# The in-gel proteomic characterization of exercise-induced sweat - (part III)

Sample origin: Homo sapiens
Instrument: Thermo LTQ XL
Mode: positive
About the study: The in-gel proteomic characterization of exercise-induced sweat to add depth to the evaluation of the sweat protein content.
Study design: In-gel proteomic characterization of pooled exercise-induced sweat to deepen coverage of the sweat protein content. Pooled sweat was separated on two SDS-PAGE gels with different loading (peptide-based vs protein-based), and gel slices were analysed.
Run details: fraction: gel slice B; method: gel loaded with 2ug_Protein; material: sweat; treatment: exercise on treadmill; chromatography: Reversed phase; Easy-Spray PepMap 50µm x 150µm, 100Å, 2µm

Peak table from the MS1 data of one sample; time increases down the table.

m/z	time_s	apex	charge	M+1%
522.135	674	6.6e2	-	-
647.907	674	6.1e2	-	-
396.898	674	5.1e2	-	-
464.871	682	5.7e3	-	-
548.898	682	3.9e3	-	-
459.916	682	3.6e3	-	-
468.881	682	1.2e3	-	-
606.901	682	1.1e3	-	-
376.908	682	9.2e2	-	-
414.986	682	6.9e2	-	-
478.879	690	2.6e3	-	-
487.875	690	2.5e3	-	-
530.836	690	2.3e3	-	-
581.891	690	2.0e3	-	-
699.904	690	1.1e3	-	-
507.819	690	9.5e2	-	-
457.871	698	7.2e3	-	-
587.830	698	6.7e3	-	-
584.851	698	5.5e3	-	-
430.872	698	4.3e3	-	-
460.870	698	2.6e3	-	-
481.898	698	2.6e3	-	-
417.885	698	2.2e3	-	-
438.873	698	1.4e3	-	-
551.964	698	1.4e3	-	-
570.879	706	4.9e3	-	-
406.936	706	4.4e3	-	-
399.874	706	3.8e3	-	-
850.784	706	3.8e3	-	-
373.883	706	3.5e3	-	-
721.811	706	2.0e3	-	-
445.915	706	1.6e3	-	-
533.933	706	1.5e3	-	-
419.940	714	4.0e3	-	-
653.925	714	2.9e3	-	-
555.855	714	2.7e3	-	-
361.890	714	2.5e3	-	-
418.879	714	1.7e3	-	-
772.767	714	1.6e3	-	-
714.809	721	4.6e3	-	-
480.903	721	4.6e3	-	-
670.950	721	3.8e3	-	-
446.867	721	3.3e3	-	-
730.803	721	3.2e3	-	-
452.863	721	2.7e3	-	-
436.889	729	1.6e4	-	-
364.936	729	8.1e3	-	-
691.831	729	7.8e3	-	-
709.816	729	6.9e3	-	-
362.940	729	4.7e3	-	-
724.810	736	1.8e4	-	-
564.892	736	1.6e4	-	-
438.922	736	1.2e4	-	-
548.885	736	8.2e3	-	-
542.865	736	6.6e3	-	-
592.818	736	6.2e3	-	-
675.905	736	6.2e3	-	-
589.890	736	5.5e3	-	-
692.950	736	5.1e3	-	-
711.821	736	4.6e3	-	-
491.924	736	3.9e3	-	-
496.879	736	3.8e3	-	-
366.931	736	3.7e3	-	-
462.970	736	3.5e3	-	-
683.814	736	2.8e3	-	-
487.932	736	2.6e3	-	-
674.850	744	1.7e4	1	32
581.919	744	1.4e4	-	-
852.810	744	1.3e4	-	-
460.917	744	1.3e4	-	-
494.848	744	1.2e4	-	-
482.899	744	1.2e4	-	-
444.888	744	9.2e3	-	-
468.911	744	9.0e3	-	-
714.856	744	9.0e3	-	-
944.775	744	9.0e3	-	-
614.841	744	8.3e3	-	-
1076.757	744	7.7e3	-	-
828.927	744	6.3e3	-	-
558.873	744	6.3e3	-	-
575.845	744	5.6e3	-	-
601.896	744	5.5e3	-	-
806.922	744	5.1e3	-	-
596.847	744	5.0e3	-	-
576.964	744	5.0e3	-	-
707.806	744	4.8e3	-	-
562.878	744	4.2e3	-	-
922.915	744	3.5e3	-	-
472.897	744	3.1e3	-	-
748.787	751	1.8e4	-	-
578.881	751	1.8e4	-	-
754.804	751	1.8e4	-	-
588.838	751	1.7e4	-	-
828.834	751	1.5e4	-	-
975.835	751	1.4e4	-	-
576.886	751	1.3e4	-	-
428.918	751	1.3e4	-	-
980.787	751	1.2e4	-	-
870.815	751	1.1e4	-	-
966.799	751	1.1e4	-	-
970.879	751	1.1e4	-	-
846.794	751	1.1e4	-	-
611.853	751	1.0e4	-	-
599.841	751	1.0e4	-	-
932.823	751	9.0e3	-	-
825.802	751	9.0e3	-	-
812.822	751	8.8e3	-	-
360.914	751	8.5e3	-	-
950.793	751	7.7e3	-	-
624.846	751	7.4e3	-	-
1102.775	751	7.1e3	-	-
524.900	751	7.0e3	-	-
836.841	751	7.0e3	-	-
703.864	751	6.3e3	-	-
658.840	751	6.2e3	-	-
602.842	751	5.8e3	-	-
493.888	751	5.7e3	-	-
702.824	751	5.7e3	-	-
664.853	751	5.7e3	-	-
820.787	751	5.2e3	-	-
750.818	751	5.2e3	-	-
589.852	751	5.1e3	-	-
857.810	751	5.0e3	-	-
1002.766	751	5.0e3	-	-
459.934	751	4.8e3	-	-
864.763	751	4.4e3	-	-
445.945	751	4.3e3	-	-
926.771	751	4.3e3	-	-
586.874	759	1.8e4	-	-
984.769	759	1.7e4	-	-
717.805	759	1.6e4	-	-
394.904	759	1.5e4	-	-
974.802	759	1.4e4	-	-
645.848	759	1.3e4	-	-
595.879	759	1.2e4	-	-
720.831	759	1.2e4	-	-
1020.737	759	1.1e4	-	-
638.860	759	1.0e4	-	-
691.877	759	9.8e3	-	-
555.838	759	9.5e3	-	-
988.784	759	9.4e3	-	-
707.855	759	9.4e3	-	-
488.871	759	9.2e3	-	-
830.821	759	8.2e3	-	-
1082.775	759	8.1e3	-	-
408.880	759	7.8e3	-	-
980.868	759	7.2e3	-	-
750.785	759	7.2e3	-	-
698.829	759	6.6e3	-	-
611.950	759	6.6e3	-	-
476.837	759	6.6e3	-	-
590.851	759	6.3e3	-	-
710.818	759	5.9e3	-	-
573.866	759	5.9e3	-	-
651.865	759	5.9e3	-	-
927.870	759	5.7e3	-	-
538.876	759	5.7e3	-	-
1364.686	759	5.5e3	-	-
574.845	759	5.4e3	-	-
630.782	759	5.2e3	-	-
766.798	759	5.2e3	-	-
939.820	759	4.9e3	-	-
446.917	759	4.6e3	-	-
729.843	759	4.4e3	-	-
955.826	759	4.0e3	-	-
379.879	759	3.9e3	-	-
816.842	767	1.7e4	1	25
844.813	767	1.6e4	-	-
1092.736	767	1.5e4	-	-
692.860	767	1.2e4	-	-
838.799	767	1.2e4	-	-
956.761	767	1.1e4	-	-
1240.746	767	1.0e4	-	-
723.822	767	1.0e4	-	-
722.849	767	1.0e4	-	-
678.841	767	9.4e3	-	-
844.892	767	8.6e3	-	-
990.818	767	8.5e3	-	-
957.822	767	8.1e3	-	-
800.828	767	7.6e3	-	-
577.846	767	7.5e3	-	-
568.871	767	6.5e3	-	-
1120.743	767	6.4e3	-	-
820.835	767	6.1e3	-	-
841.832	767	6.1e3	-	-
1244.680	767	5.9e3	-	-
539.938	767	5.7e3	-	-
856.809	767	5.7e3	-	-
616.835	767	5.5e3	-	-
1216.718	767	5.5e3	-	-
520.853	767	5.4e3	-	-
959.948	767	5.1e3	-	-
556.919	767	5.1e3	-	-
563.915	767	4.3e3	-	-
724.881	767	4.2e3	-	-
602.873	767	3.7e3	-	-
836.879	767	3.1e3	-	-
814.817	774	1.9e4	1	22
582.860	774	1.9e4	-	-
594.924	774	1.8e4	-	-
